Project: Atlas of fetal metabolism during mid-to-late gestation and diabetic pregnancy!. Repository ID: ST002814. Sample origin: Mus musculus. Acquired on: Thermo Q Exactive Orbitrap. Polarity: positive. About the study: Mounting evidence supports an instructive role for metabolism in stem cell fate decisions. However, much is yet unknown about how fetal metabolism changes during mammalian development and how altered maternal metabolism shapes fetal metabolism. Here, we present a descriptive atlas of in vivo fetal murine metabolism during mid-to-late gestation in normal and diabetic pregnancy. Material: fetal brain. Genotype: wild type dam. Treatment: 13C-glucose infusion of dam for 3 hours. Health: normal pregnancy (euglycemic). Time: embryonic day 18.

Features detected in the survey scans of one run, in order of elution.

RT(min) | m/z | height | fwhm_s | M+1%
9.91 | 158.0437 | 1.1e5 | 16 | -
9.91 | 446.1145 | 1.0e5 | 23 | -
9.91 | 547.1616 | 8.7e4 | 16 | -
9.91 | 812.0894 | 8.4e4 | 16 | -
9.91 | 424.1537 | 8.4e4 | 19 | -
9.91 | 240.1410 | 6.3e4 | 576 | -
9.91 | 269.0754 | 6.2e4 | 16 | -
9.91 | 834.0612 | 5.5e4 | 16 | -
9.91 | 313.1737 | 4.4e4 | 355 | -
9.91 | 76.2733 | 4.4e4 | 16 | -
9.91 | 241.0803 | 4.2e4 | 16 | -
9.91 | 363.1487 | 4.0e4 | 16 | -
9.91 | 451.1646 | 3.8e4 | 16 | -
9.91 | 394.1432 | 3.5e4 | 19 | -
9.91 | 681.4949 | 3.1e4 | 19 | -
9.91 | 452.1485 | 2.6e4 | 13 | -
9.91 | 327.0583 | 2.3e4 | 13 | -
9.91 | 378.1485 | 2.0e4 | 13 | -
9.91 | 228.2310 | 1.9e4 | 240 | -
9.91 | 993.9010 | 1.7e4 | 32 | -
9.91 | 468.2412 | 1.7e4 | 290 | -
9.91 | 217.0809 | 1.5e4 | 61 | -
9.91 | 277.1977 | 1.2e4 | 29 | -
9.91 | 256.1741 | 9.8e3 | 52 | -
9.96 | 290.0966 | 1.3e5 | 26 | -
9.96 | 305.1147 | 1.1e5 | 13 | -
9.96 | 349.0599 | 5.4e4 | 19 | -
9.96 | 70.2407 | 5.1e4 | 13 | -
9.96 | 368.0923 | 2.9e4 | 13 | -
9.96 | 447.0367 | 2.8e4 | 13 | -
9.96 | 426.0047 | 2.7e4 | 13 | -
9.96 | 594.1849 | 2.5e4 | 13 | -
9.96 | 710.7898 | 2.5e4 | 42 | -
9.96 | 842.2523 | 2.3e4 | 13 | -
9.96 | 460.1651 | 2.2e4 | 13 | -
9.96 | 384.0690 | 2.0e4 | 13 | -
9.96 | 468.0964 | 1.9e4 | 13 | -
9.96 | 206.0543 | 1.8e4 | 42 | -
9.96 | 84.0446 | 1.6e4 | 19 | -
9.96 | 137.1319 | 1.4e4 | 22 | -
9.96 | 180.0858 | 1.3e4 | 92 | -
9.96 | 226.1063 | 1.2e4 | 35 | -
9.96 | 201.1114 | 1.2e4 | 165 | -
10.01 | 192.0495 | 7.7e4 | 19 | -
10.01 | 186.9994 | 5.7e4 | 26 | -
10.01 | 257.1477 | 4.2e4 | 179 | -
10.01 | 204.0261 | 2.5e4 | 19 | -
10.01 | 340.0787 | 2.1e4 | 16 | -
10.07 | 613.1759 | 6.9e4 | 26 | -
10.07 | 917.2450 | 4.5e4 | 16 | -
10.07 | 554.1394 | 4.1e4 | 23 | -
10.07 | 330.0710 | 3.1e4 | 142 | -
10.07 | 190.0094 | 1.6e4 | 19 | -
10.07 | 198.1226 | 1.1e4 | 292 | -
10.07 | 195.0642 | 9.2e3 | 136 | -
10.12 | 291.0808 | 1.2e5 | 19 | -
10.12 | 238.0366 | 1.1e5 | 16 | -
10.12 | 399.1424 | 7.7e4 | 22 | -
10.12 | 617.1516 | 5.2e4 | 22 | -
10.12 | 313.0624 | 3.5e4 | 16 | -
10.12 | 171.1369 | 2.1e4 | 86 | -
10.12 | 129.0654 | 1.3e4 | 64 | -
10.12 | 439.2083 | 1.2e4 | 22 | -
10.12 | 370.2315 | 1.0e4 | 36 | -
10.12 | 462.1437 | 1.0e4 | 19 | -
10.17 | 250.0495 | 1.1e5 | 26 | -
10.17 | 308.0802 | 9.9e4 | 13 | 25
10.17 | 309.1638 | 9.8e4 | 19 | -
10.17 | 669.0755 | 8.7e4 | 19 | 50
10.17 | 651.1086 | 4.8e4 | 19 | 29
10.17 | 146.1645 | 4.1e4 | 19 | -
10.17 | 824.2422 | 3.5e4 | 16 | 41
10.17 | 380.1893 | 3.3e4 | 353 | -
10.17 | 70.5704 | 2.6e4 | 16 | -
10.17 | 930.2201 | 2.1e4 | 13 | -
10.17 | 484.1138 | 1.9e4 | 13 | -
10.17 | 153.2873 | 1.4e4 | 13 | -
10.17 | 284.0512 | 1.4e4 | 13 | -
10.17 | 157.0730 | 1.2e4 | 29 | -
10.17 | 352.1331 | 9.7e3 | 16 | -
10.17 | 136.0751 | 9.2e3 | 136 | -
10.23 | 355.0168 | 1.1e5 | 16 | -
10.23 | 277.1014 | 8.6e4 | 16 | -
10.23 | 590.0861 | 8.4e4 | 19 | 21
10.23 | 746.0937 | 6.1e4 | 19 | 28
10.23 | 382.1983 | 5.2e4 | 26 | -
10.23 | 657.1194 | 5.2e4 | 19 | -
10.23 | 372.0432 | 4.1e4 | 16 | -
10.23 | 104.0592 | 1.1e4 | 53 | -
10.23 | 104.0423 | 1.1e4 | 60 | -
10.28 | 188.1146 | 7.0e4 | 16 | -
10.28 | 375.2213 | 7.0e4 | 16 | -
10.28 | 212.1137 | 4.6e4 | 29 | -
10.28 | 300.1900 | 4.4e4 | 26 | -
10.28 | 537.0960 | 3.0e4 | 19 | -
10.28 | 376.9986 | 2.2e4 | 16 | -
10.28 | 749.0764 | 1.4e4 | 19 | -
10.28 | 306.0916 | 1.0e4 | 13 | -
10.33 | 733.1038 | 6.6e4 | 20 | 30
10.33 | 301.1505 | 6.6e4 | 16 | -
